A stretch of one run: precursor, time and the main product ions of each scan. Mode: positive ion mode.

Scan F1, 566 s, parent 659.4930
249.110[94];
319.187[109];
345.200[165];
347.216[85];
403.239[288];
404.239[101];
656.463[173];
656.499[204];
657.493[694];
659.489[999]

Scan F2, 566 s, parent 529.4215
158.975[66];
200.948[115];
201.093[113];
205.106[53];
217.117[99];
245.164[64];
255.757[48];
527.376[70];
527.439[236];
529.419[999]

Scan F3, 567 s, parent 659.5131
321.234[62];
345.201[258];
347.219[135];
349.197[80];
403.239[97];
404.246[63];
656.445[78];
656.494[93];
657.496[538];
659.511[999]

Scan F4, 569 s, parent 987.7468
216.920[47];
226.955[69];
657.495[39];
658.514[33];
689.407[32];
689.508[109];
690.493[58];
969.728[44];
985.752[33];
987.747[999]

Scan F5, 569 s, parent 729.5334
417.221[357];
443.274[96];
445.252[95];
447.264[68];
659.517[129];
660.517[76];
693.566[195];
726.538[107];
727.527[274];
729.536[999]

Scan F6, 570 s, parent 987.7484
226.946[34];
657.492[49];
689.435[44];
689.495[88];
690.496[43];
969.760[32];
984.722[34];
985.676[35];
985.721[50];
987.747[999]

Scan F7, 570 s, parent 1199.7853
226.947[36];
294.942[40];
430.909[23];
614.427[20];
734.580[21];
758.537[20];
1197.738[24];
1199.780[999]

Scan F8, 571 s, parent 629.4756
317.171[721];
318.174[97];
319.186[999];
320.192[135];
321.240[146];
343.224[161];
345.205[323];
627.428[99];
627.471[188];
629.473[354]

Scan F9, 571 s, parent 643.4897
315.160[137];
317.172[999];
318.170[225];
331.187[232];
333.202[324];
359.220[413];
360.214[107];
361.232[187];
641.487[291];
643.485[800]

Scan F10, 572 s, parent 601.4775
261.080[30];
261.144[999];
262.148[125];
263.155[28];
291.160[29];
317.164[30];
319.190[32];
598.508[26];
599.445[51];
601.476[302]

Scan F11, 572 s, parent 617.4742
305.169[368];
306.177[75];
309.318[59];
331.187[154];
333.200[999];
334.205[195];
361.233[221];
362.230[67];
615.451[157];
617.475[413]

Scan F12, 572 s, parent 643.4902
317.172[999];
318.174[144];
331.179[100];
333.200[104];
357.193[71];
359.218[131];
360.218[43];
361.231[223];
641.485[97];
643.487[493]

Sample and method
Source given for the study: animalia
Acquired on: maXis
Preparation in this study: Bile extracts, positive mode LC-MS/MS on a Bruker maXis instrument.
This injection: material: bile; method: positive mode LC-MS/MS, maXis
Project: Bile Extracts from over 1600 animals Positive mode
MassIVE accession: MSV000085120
